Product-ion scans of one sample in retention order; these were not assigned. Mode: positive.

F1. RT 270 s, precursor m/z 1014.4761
(191.070, 620)
(302.232, 153)
(320.243, 999)
(336.238, 43)
(482.295, 252)
(978.447, 44)
(996.463, 179)
(1014.471, 103)

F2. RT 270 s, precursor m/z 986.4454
(181.049, 407)
(199.060, 51)
(209.080, 71)
(284.221, 71)
(302.233, 138)
(320.243, 999)
(325.093, 42)
(464.284, 43)
(482.296, 201)
(986.441, 283)

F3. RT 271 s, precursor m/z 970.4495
(165.055, 400)
(284.222, 76)
(302.233, 210)
(309.097, 43)
(320.243, 999)
(327.108, 123)
(482.294, 185)
(970.445, 131)

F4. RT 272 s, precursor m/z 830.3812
(85.029, 74)
(191.070, 999)
(230.154, 164)
(260.164, 172)
(278.175, 135)
(296.185, 253)
(630.292, 80)
(648.299, 138)
(794.355, 194)
(812.365, 90)

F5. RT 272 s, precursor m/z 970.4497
(165.055, 294)
(284.222, 59)
(302.232, 190)
(320.243, 999)
(327.107, 98)
(482.295, 175)
(970.446, 161)

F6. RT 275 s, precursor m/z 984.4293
(165.055, 349)
(181.050, 158)
(298.201, 66)
(300.219, 47)
(316.212, 174)
(318.228, 312)
(334.222, 999)
(480.281, 72)
(496.275, 217)
(984.429, 237)

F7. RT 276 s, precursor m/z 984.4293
(165.055, 347)
(181.049, 130)
(183.065, 50)
(309.097, 49)
(316.212, 164)
(318.227, 333)
(334.222, 999)
(480.279, 71)
(496.278, 191)
(984.425, 266)

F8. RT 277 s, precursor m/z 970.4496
(165.055, 449)
(183.065, 44)
(284.222, 68)
(302.232, 201)
(309.097, 45)
(320.243, 999)
(327.107, 51)
(482.296, 218)
(970.448, 166)

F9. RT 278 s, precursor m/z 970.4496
(165.055, 409)
(284.222, 59)
(302.232, 180)
(309.097, 42)
(320.243, 999)
(327.107, 50)
(482.296, 224)
(970.449, 190)

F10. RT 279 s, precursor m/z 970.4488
(165.055, 337)
(284.222, 75)
(302.232, 154)
(320.243, 999)
(482.294, 247)
(970.452, 175)

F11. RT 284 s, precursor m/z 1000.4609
(195.065, 482)
(284.222, 55)
(302.233, 173)
(320.243, 999)
(357.118, 42)
(482.296, 193)
(1000.459, 178)

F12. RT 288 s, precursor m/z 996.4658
(191.070, 558)
(284.222, 68)
(302.232, 192)
(320.243, 999)
(482.296, 263)
(996.463, 173)

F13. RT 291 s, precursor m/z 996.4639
(132.066, 56)
(191.070, 479)
(229.040, 49)
(302.233, 119)
(320.243, 999)
(482.297, 284)
(996.466, 251)

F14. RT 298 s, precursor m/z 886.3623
(146.060, 157)
(157.097, 161)
(185.092, 120)
(261.087, 206)
(261.123, 178)
(330.145, 392)
(580.237, 146)
(799.321, 139)
(868.364, 117)
(886.358, 999)

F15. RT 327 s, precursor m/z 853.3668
(181.049, 999)
(199.060, 56)
(251.179, 70)
(269.190, 160)
(287.200, 195)
(325.092, 111)
(343.102, 69)
(367.157, 84)

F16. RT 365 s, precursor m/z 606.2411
(97.102, 55)
(133.089, 67)
(299.724, 59)
(336.376, 91)
(336.412, 154)
(482.376, 71)
(565.214, 999)
(570.684, 63)
(583.225, 541)

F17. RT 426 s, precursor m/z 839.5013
(63.973, 59)
(141.094, 54)
(213.158, 73)
(336.388, 102)
(375.176, 57)
(375.248, 113)
(517.094, 64)
(613.479, 999)
(637.630, 75)
(745.682, 69)

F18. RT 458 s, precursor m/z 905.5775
(567.260, 550)
(609.268, 40)
(626.274, 469)
(627.280, 999)
(905.578, 738)

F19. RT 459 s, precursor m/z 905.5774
(567.260, 550)
(595.257, 48)
(626.272, 423)
(627.281, 999)
(905.578, 685)

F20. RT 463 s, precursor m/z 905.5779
(567.260, 510)
(595.256, 43)
(609.263, 41)
(626.273, 430)
(627.281, 999)
(905.578, 702)

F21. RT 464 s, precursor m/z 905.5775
(567.260, 568)
(595.255, 48)
(626.273, 422)
(627.281, 999)
(905.578, 712)

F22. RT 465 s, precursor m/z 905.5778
(567.260, 558)
(595.255, 50)
(609.269, 40)
(626.273, 483)
(627.281, 999)
(905.578, 787)

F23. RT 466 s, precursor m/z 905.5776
(567.260, 551)
(595.256, 52)
(626.273, 444)
(627.281, 999)
(905.578, 772)

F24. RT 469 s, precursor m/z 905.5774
(567.260, 526)
(595.256, 50)
(626.273, 466)
(627.281, 999)
(905.578, 760)

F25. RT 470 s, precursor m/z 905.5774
(567.259, 559)
(595.259, 46)
(609.265, 59)
(626.272, 478)
(627.281, 999)
(905.577, 820)

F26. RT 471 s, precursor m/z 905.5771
(567.260, 512)
(595.253, 45)
(609.266, 48)
(626.272, 405)
(627.281, 999)
(905.577, 730)

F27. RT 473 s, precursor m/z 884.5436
(533.217, 161)
(534.224, 84)
(545.218, 320)
(547.233, 156)
(605.239, 339)
(606.246, 272)
(607.254, 115)
(608.258, 75)
(852.518, 69)
(884.544, 999)

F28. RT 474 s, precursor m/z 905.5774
(539.258, 42)
(566.247, 48)
(567.260, 555)
(595.258, 45)
(609.267, 52)
(626.272, 458)
(627.281, 999)
(905.577, 771)

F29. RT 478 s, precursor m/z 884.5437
(533.218, 162)
(534.225, 78)
(545.219, 326)
(547.234, 122)
(562.258, 59)
(605.239, 313)
(606.247, 262)
(607.255, 85)
(852.518, 67)
(884.544, 999)

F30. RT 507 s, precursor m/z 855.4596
(282.979, 299)
(300.990, 208)
(313.274, 150)
(317.178, 104)
(335.258, 128)
(577.235, 780)
(595.246, 177)
(599.220, 817)
(617.229, 92)
(855.459, 999)

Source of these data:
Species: Albuca bracteata
Instrument: Orbitrap Fusion
Setting: botanical garden, adult live plants
Material: leaf
Title: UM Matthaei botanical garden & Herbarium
